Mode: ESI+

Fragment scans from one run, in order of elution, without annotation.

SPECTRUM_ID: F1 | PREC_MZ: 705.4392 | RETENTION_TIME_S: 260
m/z	Int.
121.1033	3
133.0278	2
133.0838	4
135.1115	2
189.1110	4
215.1195	3
239.1061	2
291.1044	4
321.1852	2
321.2430	2
338.1870	3
355.1111	2
355.1421	3
373.1618	2
374.1771	2
375.2013	4
375.2741	3
376.2057	3
383.2104	2
395.2399	3
409.1759	2
438.3271	2
453.4174	3
547.3215	4
571.7702	2
605.3434	4
637.2990	3
648.4396	3
663.2124	2
667.4340	3
702.3783	4
702.9171	3
703.2867	4
703.3315	2
703.3862	17
705.4410	100
END

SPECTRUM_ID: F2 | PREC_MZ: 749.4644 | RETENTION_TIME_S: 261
m/z	Int.
169.0843	2
187.1387	2
215.1263	3
229.0808	3
237.0708	3
239.1635	3
243.0586	3
301.2725	2
320.0941	2
321.0961	2
353.2263	5
363.1791	3
369.1928	3
375.1292	2
401.2415	2
405.2646	2
416.2303	2
419.2347	4
421.2876	4
431.2491	2
437.2025	3
439.2059	2
462.1526	2
472.2211	2
552.5648	2
586.2941	2
649.4191	3
656.2379	2
693.2091	3
728.3921	3
729.4127	2
745.5042	2
746.4116	5
746.9119	3
747.4484	6
749.4644	100
END

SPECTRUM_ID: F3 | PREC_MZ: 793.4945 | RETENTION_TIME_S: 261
m/z	Int.
89.0578	3
131.0988	3
215.1287	5
217.0721	3
240.1691	3
250.1943	2
289.0662	3
321.2420	2
351.9486	2
357.1162	2
360.2370	3
362.1297	3
364.1115	2
367.1444	3
405.0966	3
432.2012	3
445.2433	2
461.2456	3
468.2063	2
479.2188	2
495.2207	3
509.6698	3
601.1884	2
615.6658	3
624.3088	3
628.7912	2
635.3644	3
671.4179	2
693.2797	3
694.4048	3
708.9335	3
749.4146	3
750.9386	3
791.3376	2
791.4825	10
793.4927	100
END

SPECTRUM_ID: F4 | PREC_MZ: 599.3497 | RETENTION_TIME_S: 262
m/z	Int.
90.0632	6
107.0835	5
124.0807	5
133.0682	7
147.0812	7
149.1305	6
171.1158	10
178.0786	7
183.0748	7
198.8484	5
199.0818	10
199.1336	14
211.0729	28
211.1652	8
213.0854	6
215.1269	9
217.1140	7
221.1387	8
233.0733	6
277.2221	10
281.1530	100
282.1567	10
309.2062	6
321.2436	5
322.2643	5
339.2455	7
353.2297	6
388.2305	7
405.2063	8
500.2877	5
520.3043	5
537.2944	9
596.3467	43
596.8455	27
597.3427	19
599.3490	72
END

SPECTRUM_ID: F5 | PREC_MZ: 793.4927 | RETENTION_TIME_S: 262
m/z	Int.
89.0580	4
96.0877	4
199.1326	5
200.1613	4
211.0786	5
220.0781	4
227.1250	4
231.1281	4
237.0847	5
253.1597	4
259.0819	4
303.0992	4
322.1421	4
337.1469	5
347.2167	5
359.1294	5
377.2013	4
381.0273	4
402.2077	4
407.2605	4
426.1756	4
426.2560	4
476.1415	4
488.2327	4
497.1945	4
500.3742	4
618.7955	5
621.2878	4
723.3270	4
789.4240	4
789.5370	4
790.4319	4
791.4330	7
791.4607	7
791.8941	6
793.4894	100
END

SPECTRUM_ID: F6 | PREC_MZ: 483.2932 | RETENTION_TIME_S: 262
m/z	Int.
131.0497	5
148.0736	5
183.1378	4
188.9042	4
211.0734	5
218.0902	4
233.0780	7
249.1157	7
252.1976	4
253.1435	4
261.1682	4
275.1752	4
303.1935	4
315.1240	5
315.6678	4
323.1597	4
324.1667	4
327.1847	13
333.1747	4
334.1865	4
373.1770	4
377.1158	5
377.2295	5
382.1992	6
405.1466	4
407.6527	4
445.3248	4
463.3167	6
469.2502	4
470.5645	5
480.2880	5
480.3284	9
481.2353	13
481.2657	9
481.7396	4
483.2927	100
END

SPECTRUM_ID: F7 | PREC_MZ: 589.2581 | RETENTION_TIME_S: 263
m/z	Int.
89.0585	2
133.0662	1
133.0842	1
155.0867	1
165.0694	4
166.0764	1
168.0612	3
183.0787	6
193.0648	1
211.0749	100
212.0784	23
213.0830	1
219.0772	1
237.0891	3
238.0911	2
259.1095	2
295.1330	100
296.1342	20
321.2471	1
339.2575	1
587.2420	1
587.3007	4
587.3362	3
END

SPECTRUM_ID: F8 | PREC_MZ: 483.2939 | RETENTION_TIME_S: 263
m/z	Int.
89.0582	7
106.0770	3
155.1039	4
165.0934	3
165.1246	4
171.1041	3
184.0445	3
189.1098	4
191.0882	4
204.1519	4
211.0746	4
213.1259	3
257.1142	4
259.0959	3
283.0983	3
295.1368	5
296.0581	3
309.0996	3
319.2206	3
325.1786	4
331.1979	3
332.1620	4
334.6801	4
353.1796	3
377.1895	3
380.1430	3
383.2091	3
427.2582	4
449.2315	4
463.3495	4
469.2845	3
470.8040	3
480.2422	3
481.2366	4
481.2694	11
483.2932	100
END

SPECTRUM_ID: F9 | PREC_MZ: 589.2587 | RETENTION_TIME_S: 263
m/z	Int.
153.0701	1
165.0691	2
168.0584	2
183.0807	2
193.0659	1
211.0751	60
212.0781	7
237.0892	2
295.1330	100
296.1370	18
297.1409	2
587.3093	2
587.3365	2
END

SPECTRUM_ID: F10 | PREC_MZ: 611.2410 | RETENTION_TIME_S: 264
m/z	Int.
133.0852	6
147.1230	5
151.1507	5
211.0755	12
215.1265	7
225.1019	5
239.1557	6
272.1011	5
277.2195	5
284.1321	4
295.1335	9
314.1057	49
314.6724	4
315.6612	4
317.1148	100
318.1206	14
322.2721	4
335.1275	6
339.2358	6
351.0928	6
359.2490	4
373.1075	5
404.2054	5
429.2109	6
449.2361	5
461.1668	4
461.6726	4
463.1833	4
498.9520	4
591.2756	4
591.3398	6
593.8434	4
607.8394	5
608.3010	5
608.3448	6
609.3202	5
END

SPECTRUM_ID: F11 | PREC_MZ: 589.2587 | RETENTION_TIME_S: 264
m/z	Int.
155.0842	1
165.0701	1
181.0665	1
183.0811	4
211.0750	65
212.0773	11
237.0898	2
295.1327	100
296.1355	22
297.1366	2
587.3365	3
END

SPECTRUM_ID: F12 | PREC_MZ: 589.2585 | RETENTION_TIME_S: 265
m/z	Int.
165.0696	2
168.0564	2
181.0573	1
183.0790	3
211.0752	52
212.0785	11
237.0905	2
277.2134	1
295.1328	100
296.1366	20
297.1408	2
585.8211	1
587.3378	4
END

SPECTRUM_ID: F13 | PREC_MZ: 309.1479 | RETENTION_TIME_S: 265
m/z	Int.
91.0498	5
107.0457	4
130.0406	5
131.0439	5
133.0627	11
135.0822	7
137.0602	13
147.0428	14
147.0835	5
151.0749	5
155.0841	5
159.0821	4
161.0604	10
162.0671	17
165.0676	4
165.0910	4
171.0820	5
175.0767	6
176.0410	4
183.0856	6
187.0801	7
193.1214	4
206.0747	4
211.0744	11
223.0715	5
235.0793	13
255.1022	4
267.1020	8
268.1084	5
273.1829	6
275.1984	8
277.1247	5
281.1130	4
291.1935	9
307.1884	6
309.1503	100
END

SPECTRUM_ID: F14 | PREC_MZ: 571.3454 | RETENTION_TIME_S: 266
m/z	Int.
95.0869	3
121.0648	3
133.0842	10
139.0545	3
174.0736	3
189.1113	3
199.1284	6
201.1085	4
209.1216	3
211.0742	3
215.1280	7
217.1251	3
227.1094	3
251.1662	4
260.1553	3
263.0774	5
269.0852	3
277.1747	5
285.0452	3
297.1804	3
310.1848	3
388.2070	4
404.1853	3
412.2421	4
428.7246	4
466.2407	4
471.2531	6
483.7958	3
494.7314	4
515.1442	4
526.3500	3
549.7635	4
568.2870	5
568.3633	4
569.2714	9
571.3439	100
END

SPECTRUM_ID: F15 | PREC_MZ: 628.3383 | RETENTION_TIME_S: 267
m/z	Int.
89.0558	12
125.0936	13
129.0985	13
133.0977	10
151.0941	13
181.0705	11
183.0713	12
187.1388	12
199.0758	16
211.0756	21
215.0908	12
215.1274	13
221.1335	18
225.1092	18
233.0754	12
245.1385	31
257.1186	11
259.1520	14
263.1038	27
277.1604	11
307.0925	16
309.1112	12
315.6790	10
321.2421	16
452.1595	11
555.2496	12
591.2707	11
607.2798	14
613.3741	16
617.3452	13
617.8308	12
625.2706	13
625.3309	38
625.8488	26
626.3379	20
628.3333	100
END

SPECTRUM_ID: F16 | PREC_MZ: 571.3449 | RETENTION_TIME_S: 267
m/z	Int.
89.0449	3
131.0659	3
143.1151	3
145.0895	4
184.0682	3
196.1003	3
199.0503	2
210.0932	3
215.1272	3
215.1534	3
235.0649	3
236.1333	3
257.1411	3
270.1908	3
287.0507	3
314.9276	3
335.2153	3
385.2193	3
392.6971	3
395.1564	3
403.1723	3
413.1922	3
415.2253	3
471.2569	6
489.2695	4
495.2538	3
556.3183	3
562.8248	3
564.3212	3
568.3018	5
568.4601	3
568.7816	5
569.2464	4
569.3229	12
569.7983	3
571.3456	100
END

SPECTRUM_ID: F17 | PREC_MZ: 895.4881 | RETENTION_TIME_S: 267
m/z	Int.
97.0998	4
155.0875	3
167.0750	4
177.0527	4
196.0595	4
202.1108	3
212.1340	4
215.0528	3
243.1470	4
263.0375	4
286.1127	3
296.1715	3
338.2154	4
343.1836	3
371.1908	4
377.1878	4
394.2061	3
421.1626	4
449.2138	3
565.2670	3
584.2575	4
596.2072	3
649.3270	4
689.8605	4
693.2713	3
707.3958	4
774.1629	4
781.2965	4
861.4696	4
872.0063	4
892.4520	3
892.4996	5
892.5742	6
892.9700	3
893.4859	5
895.4868	100
END

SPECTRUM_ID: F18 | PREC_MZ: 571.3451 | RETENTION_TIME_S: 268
m/z	Int.
81.0718	4
83.0852	2
89.0618	6
98.0671	3
187.1050	3
215.0579	3
215.1262	8
221.1352	3
229.1456	5
245.1465	3
251.1271	5
281.0282	5
284.8028	3
307.0950	2
313.2110	4
334.2068	3
345.1779	3
363.1512	2
365.1714	3
384.1396	3
384.2817	3
401.1880	3
415.2260	3
436.2188	3
441.1639	2
449.1720	2
469.2378	3
522.8358	3
554.2890	3
555.3554	3
568.3074	9
569.2580	5
569.3196	13
569.3824	3
569.8035	3
571.3442	100
END

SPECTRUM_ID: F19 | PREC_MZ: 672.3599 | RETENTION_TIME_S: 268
m/z	Int.
119.0846	10
121.0736	13
138.0988	14
167.0694	9
187.1525	12
195.0797	9
198.1170	9
201.1159	17
203.1053	9
207.1248	10
215.1294	27
246.1448	16
253.1469	10
275.1133	10
283.1664	10
287.1540	12
301.1261	9
303.1467	9
335.2121	17
337.1685	9
353.2215	10
369.2047	13
385.2143	10
403.1465	9
433.1711	10
596.8377	12
634.2167	13
649.7082	13
651.3293	9
657.2911	12
669.3407	24
669.4111	9
669.8939	16
670.3561	11
670.8522	11
672.3657	100
END

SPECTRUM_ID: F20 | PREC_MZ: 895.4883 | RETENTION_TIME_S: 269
m/z	Int.
158.0949	3
177.0723	2
178.0829	2
204.1328	3
215.1255	3
229.1598	2
307.1577	2
321.1277	2
383.1672	3
399.1316	3
409.0516	2
424.3108	2
435.2354	2
461.2176	2
478.2125	2
489.2650	2
499.2648	3
533.3151	3
534.1528	3
539.2770	3
547.2868	3
557.1306	2
578.2932	2
581.2107	2
582.2863	2
646.7573	3
761.4148	2
771.6588	2
855.4871	2
891.4153	2
891.5306	6
892.5085	5
892.5829	3
893.4694	4
893.5485	9
895.4865	100
END

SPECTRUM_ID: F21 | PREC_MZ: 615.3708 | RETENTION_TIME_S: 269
m/z	Int.
133.0866	4
147.1232	4
150.1096	4
177.1100	6
183.1025	5
187.1392	8
199.1334	5
215.1261	13
307.1552	4
317.1888	4
329.1805	5
331.1004	4
335.2207	5
337.2481	7
352.2607	4
363.1472	5
393.2108	5
402.1257	5
459.2583	10
460.2461	5
460.2932	5
481.1403	6
485.1730	4
499.1554	7
515.2841	6
565.2005	9
572.3391	6
583.2079	18
595.1683	4
599.3496	5
601.2216	28
612.3533	7
612.8726	5
613.3300	24
613.8334	12
615.3746	100
END

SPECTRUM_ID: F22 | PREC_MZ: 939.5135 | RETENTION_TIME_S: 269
m/z	Int.
89.0586	2
143.1063	2
177.1118	3
183.0915	2
207.0506	2
215.0909	2
215.1309	3
216.1314	2
219.0820	2
221.1568	2
229.1461	4
278.1490	2
289.0806	3
290.1304	2
291.0995	2
295.7544	2
381.1511	2
402.0966	2
499.1721	3
505.1437	2
573.2532	2
639.1852	2
641.2360	2
648.2527	2
649.2380	2
649.2722	3
650.1467	2
650.7397	2
867.3838	3
881.3422	3
935.4873	3
935.5521	4
937.4380	2
937.4915	6
937.5659	13
939.5122	100
END

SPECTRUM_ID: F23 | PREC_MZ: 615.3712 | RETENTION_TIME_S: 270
m/z	Int.
89.0621	5
130.0726	5
134.0896	9
189.1247	8
199.1297	7
201.1230	7
201.1446	5
213.0928	8
215.1174	6
215.1345	11
227.9261	6
243.9423	8
245.9382	5
250.9037	5
269.9395	5
295.1133	5
331.9459	5
338.1971	6
409.1921	6
425.1560	5
436.7325	8
453.1545	5
460.6524	5
473.1663	6
485.1745	14
499.1603	11
523.1993	6
565.1974	12
583.2103	12
584.2106	12
598.8904	5
601.2278	17
612.3164	7
613.3326	28
613.5606	5
615.3723	100
END

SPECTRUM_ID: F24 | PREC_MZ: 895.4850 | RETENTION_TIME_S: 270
m/z	Int.
133.0857	4
162.0403	4
183.1056	4
195.0663	6
215.1266	7
236.0910	4
239.1518	4
268.0873	5
277.2181	4
303.1841	3
305.2577	3
365.0622	5
365.1482	4
415.1478	4
441.0787	4
448.7399	4
469.2260	4
504.2521	4
505.2319	3
555.3135	4
559.1486	4
577.2177	4
595.3506	5
605.1591	4
651.3356	4
719.7638	4
762.4717	4
772.2662	4
840.6981	4
850.2649	5
865.5058	4
891.4332	5
891.4995	4
892.5185	5
893.5208	8
895.4868	100
END

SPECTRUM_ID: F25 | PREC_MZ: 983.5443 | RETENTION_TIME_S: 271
m/z	Int.
90.0675	2
150.0644	1
167.1472	1
189.0517	2
215.1250	5
216.1311	5
241.0006	2
263.0905	1
277.0901	2
283.1768	2
293.1114	2
294.1671	2
297.1024	2
341.0401	2
347.1792	2
355.1143	2
369.0956	2
433.1544	2
449.2596	2
489.1341	1
647.2158	1
679.2069	1
691.2856	2
694.3428	2
717.1678	2
778.3274	2
906.2956	2
962.4862	2
979.4919	1
979.5850	8
980.5259	3
980.5786	7
981.1063	2
981.3444	2
981.5523	3
983.5414	100
END

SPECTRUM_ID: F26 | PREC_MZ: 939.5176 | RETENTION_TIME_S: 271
m/z	Int.
149.1002	3
184.0298	3
211.0757	4
213.0551	3
215.1247	5
216.1155	4
220.0926	3
238.0241	3
263.0873	3
285.0259	3
309.1152	3
333.1877	4
381.0594	4
385.1194	5
406.0938	3
493.2730	3
503.2422	3
533.7404	3
536.2836	3
577.2670	3
601.6106	3
625.3091	3
649.2711	4
664.3164	3
737.3228	3
883.2978	3
903.4090	3
920.4455	3
935.4967	5
935.5481	4
935.9985	3
936.4559	3
936.5510	3
937.5045	4
937.5624	10
939.5142	100
END

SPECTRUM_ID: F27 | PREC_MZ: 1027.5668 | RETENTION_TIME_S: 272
m/z	Int.
199.1331	2
215.1246	6
216.1308	3
229.0711	2
291.1056	2
303.1792	2
318.2209	2
327.1007	2
347.2091	2
348.0803	2
360.0487	2
363.1991	3
373.2090	2
383.1056	2
389.1854	2
421.2518	2
505.1304	2
513.2488	2
549.2058	2
550.7782	2
651.4064	2
680.4042	2
681.3790	3
713.3721	2
718.2656	2
724.7246	2
805.2463	2
857.4885	3
968.2610	2
1023.6057	7
1024.4868	3
1024.5327	2
1024.6099	6
1025.5055	2
1025.5944	3
1027.5669	100
END

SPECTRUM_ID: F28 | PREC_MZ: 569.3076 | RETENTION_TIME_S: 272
m/z	Int.
79.0555	8
85.0643	8
97.1006	8
125.0931	11
133.0838	12
143.1034	5
146.1090	7
169.1232	8
171.0998	11
189.1300	6
197.1133	6
199.1312	6
215.1273	55
221.1185	6
221.1420	8
233.1525	7
247.1563	8
279.2332	7
293.1674	7
309.2110	6
384.1959	5
398.2355	7
415.2323	5
464.2628	10
509.2453	6
530.3476	5
540.3279	6
540.7997	7
549.3260	7
551.3163	6
552.3302	8
566.2907	21
566.3294	20
566.8228	11
567.2984	15
569.3082	100
END

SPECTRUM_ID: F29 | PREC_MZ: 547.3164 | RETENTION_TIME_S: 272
m/z	Int.
85.0685	6
89.0517	7
89.0628	7
96.0488	6
99.0416	8
125.1003	9
133.0855	16
136.0896	7
145.0645	8
169.1210	8
171.0993	9
177.1119	9
189.1138	13
211.0898	7
215.1268	100
216.1326	24
217.0003	7
227.1268	7
277.1559	7
293.1752	6
303.1822	11
335.2151	9
345.1798	7
347.1920	8
374.2241	8
403.2314	8
491.3212	7
496.2674	10
528.2857	7
539.7997	8
543.2693	7
544.2811	23
544.3295	11
544.7756	11
545.3052	42
545.5955	10
END

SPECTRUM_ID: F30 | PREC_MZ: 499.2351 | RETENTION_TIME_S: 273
m/z	Int.
127.1124	9
160.1167	9
161.0545	10
171.1359	10
177.1174	13
197.0243	9
211.0750	85
215.1319	17
216.1354	13
217.0946	11
221.1337	10
223.0721	14
224.0718	11
225.0918	27
226.0958	23
227.1322	10
229.0703	13
247.0715	13
249.0862	10
263.1081	10
263.8319	10
264.1087	10
273.0938	15
285.1104	13
291.1018	100
292.1041	13
303.2306	17
309.1159	65
310.1106	25
327.1209	17
359.1406	11
481.2231	60
482.2139	17
483.2428	10
491.7738	9
497.2740	29
END

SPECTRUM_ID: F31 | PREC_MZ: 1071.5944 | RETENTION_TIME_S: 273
m/z	Int.
197.1172	2
212.0828	2
215.1233	5
216.1282	5
217.0902	1
234.1656	2
253.1609	2
256.0909	2
301.1074	1
348.1988	2
351.1995	2
359.1070	1
362.2129	1
430.1614	2
443.0980	2
476.1318	2
511.1273	1
514.1935	2
521.2285	1
559.3235	2
570.2083	1
623.3345	2
684.5348	2
685.3712	2
693.3370	2
709.2696	2
822.2269	2
858.4828	2
883.4934	2
885.4880	2
1067.5802	5
1067.6377	6
1068.5929	4
1069.6461	5
1069.7109	1
1071.5933	100
END

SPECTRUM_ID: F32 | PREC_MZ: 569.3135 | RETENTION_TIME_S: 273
m/z	Int.
83.0850	11
89.0583	22
133.0870	34
145.0846	15
169.1241	11
171.0996	12
171.1203	8
177.1112	14
189.1140	24
199.1326	21
201.0912	8
215.1279	100
216.1271	14
225.1098	12
237.0818	11
237.1483	9
243.1473	9
259.1554	16
277.1805	10
347.2052	15
435.2652	15
438.1694	13
475.8091	8
479.3020	9
516.2877	13
524.3227	10
535.3333	9
540.2998	15
549.7951	19
551.3534	13
566.2912	37
566.3751	15
566.7695	12
566.8078	36
567.3076	38
567.8087	19
END

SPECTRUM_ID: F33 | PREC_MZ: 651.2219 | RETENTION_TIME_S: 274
m/z	Int.
89.0601	6
165.0667	6
193.1183	5
199.0794	8
199.1337	7
211.0739	25
212.0739	14
215.1250	11
225.0903	24
253.1474	5
263.1052	9
273.0928	6
281.1178	7
291.1022	42
297.1109	6
309.1109	100
310.1142	20
319.0997	5
323.0925	5
325.1049	9
327.1204	11
335.2104	5
339.1196	5
591.8718	5
615.1989	5
615.2276	5
617.2487	6
631.2051	5
633.2164	8
634.2326	6
635.3545	6
648.3492	9
648.8650	5
649.2780	6
649.3664	17
651.2186	14
END

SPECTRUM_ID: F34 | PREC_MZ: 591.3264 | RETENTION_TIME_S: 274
m/z	Int.
87.0430	5
89.0616	8
101.0579	7
121.0735	5
133.0872	8
153.0879	5
157.1216	6
160.1149	5
171.1024	6
177.1141	5
181.0563	6
189.1134	11
201.0917	5
215.1256	58
216.1303	8
220.0894	5
239.0809	5
259.1495	10
260.1602	5
295.1550	5
303.1808	6
329.1740	6
347.2055	7
377.2291	6
409.2187	6
493.2735	7
495.2706	5
559.3194	6
571.3303	5
573.3523	7
582.3270	7
588.3129	26
588.8241	20
589.3326	22
589.8156	6
591.3204	100
END

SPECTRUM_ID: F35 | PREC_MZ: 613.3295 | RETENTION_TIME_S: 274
m/z	Int.
85.0659	8
97.1029	12
121.0782	18
125.0949	9
133.0882	20
135.0779	8
171.0963	7
177.1070	10
189.1107	14
199.1329	12
215.1286	92
216.1301	12
255.1676	6
259.1505	10
265.1719	6
269.1364	6
277.0934	8
321.2113	6
347.1999	10
359.2078	7
404.1006	6
461.2609	7
519.3150	7
519.8004	6
529.3055	8
537.3055	8
593.3321	7
593.3737	8
593.8264	8
599.3792	8
602.3616	7
603.3359	6
610.3285	50
610.8311	39
611.3174	21
613.3311	100
END

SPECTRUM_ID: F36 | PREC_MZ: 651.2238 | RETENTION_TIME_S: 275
m/z	Int.
179.0844	4
191.1036	4
199.0755	6
202.0788	4
211.0756	41
212.0817	6
215.1276	10
219.0776	6
225.0926	17
226.0946	5
227.0855	4
237.0915	7
245.0970	4
249.0878	6
253.0789	6
261.0970	5
263.1037	20
264.1102	9
273.0925	8
274.0899	4
281.1078	7
291.1017	60
292.1053	11
297.1118	4
309.1128	100
310.1132	31
319.0979	5
325.1061	11
327.1240	18
598.1987	4
633.2163	16
634.2209	7
637.3714	5
648.3474	8
649.3610	14
651.2227	21
END

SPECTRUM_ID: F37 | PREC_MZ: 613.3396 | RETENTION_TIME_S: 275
m/z	Int.
89.0598	19
97.0989	5
125.0980	6
133.0865	14
171.1067	7
189.1102	11
199.1329	11
201.1135	11
215.0932	7
215.1289	75
216.1057	5
216.1295	10
227.1047	5
245.1543	7
251.1534	9
259.1494	9
268.1031	6
281.1522	6
283.1778	5
303.1848	8
321.1244	6
324.1701	5
347.2092	6
384.1899	5
435.2479	5
436.2660	5
519.8032	8
529.8156	7
553.2504	6
576.2913	5
595.3643	5
610.3206	18
610.8301	25
611.3310	22
611.8281	5
613.3309	100
END

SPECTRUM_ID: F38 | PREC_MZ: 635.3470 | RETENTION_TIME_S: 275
m/z	Int.
89.0619	9
93.0681	5
97.0964	6
133.0865	7
171.1015	6
197.1160	5
211.0727	6
215.1275	38
216.1309	15
259.1480	10
264.1118	5
275.2002	5
277.0983	6
287.1476	5
297.1135	7
303.1761	7
305.1668	5
307.1290	6
310.1180	6
337.2390	5
345.2198	5
347.2075	5
433.2519	5
435.2347	6
463.2569	5
530.8119	5
541.3224	5
606.3408	5
631.8360	5
631.8806	5
632.3322	10
632.3817	6
632.8676	9
633.2130	8
633.3562	25
635.3420	100
END

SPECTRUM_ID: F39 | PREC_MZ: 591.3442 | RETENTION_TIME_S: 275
m/z	Int.
83.0870	19
89.0593	17
97.0984	10
121.0734	11
125.1017	15
133.0851	17
151.1135	11
171.1037	8
177.1117	11
189.1127	18
199.1361	9
215.1288	100
216.1297	16
221.1391	8
253.1742	8
259.1516	17
283.1724	10
290.0601	7
308.1037	7
345.1875	9
347.2209	8
360.7035	9
365.2166	8
441.2603	10
441.7510	8
491.2695	8
495.1970	8
529.8098	11
571.3281	9
571.3759	10
588.2628	12
588.3112	37
588.8170	10
589.2477	23
589.3145	26
589.8286	9
END

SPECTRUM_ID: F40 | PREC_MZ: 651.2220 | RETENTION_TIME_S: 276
m/z	Int.
165.0727	9
199.0737	5
199.1344	5
211.0762	37
212.0779	12
215.1331	14
223.0742	9
225.0918	43
226.0976	8
245.0963	20
246.0984	5
249.1072	5
253.0880	5
255.0729	5
259.1548	5
262.0947	7
263.0797	6
263.1054	22
264.1120	8
273.0921	22
281.1179	8
291.1023	61
292.1032	12
297.1140	9
309.1133	100
310.1173	27
311.1270	5
325.1087	7
327.1199	7
337.1130	5
615.1957	5
633.2177	10
634.2183	9
648.3568	8
649.3611	9
651.2177	21
END
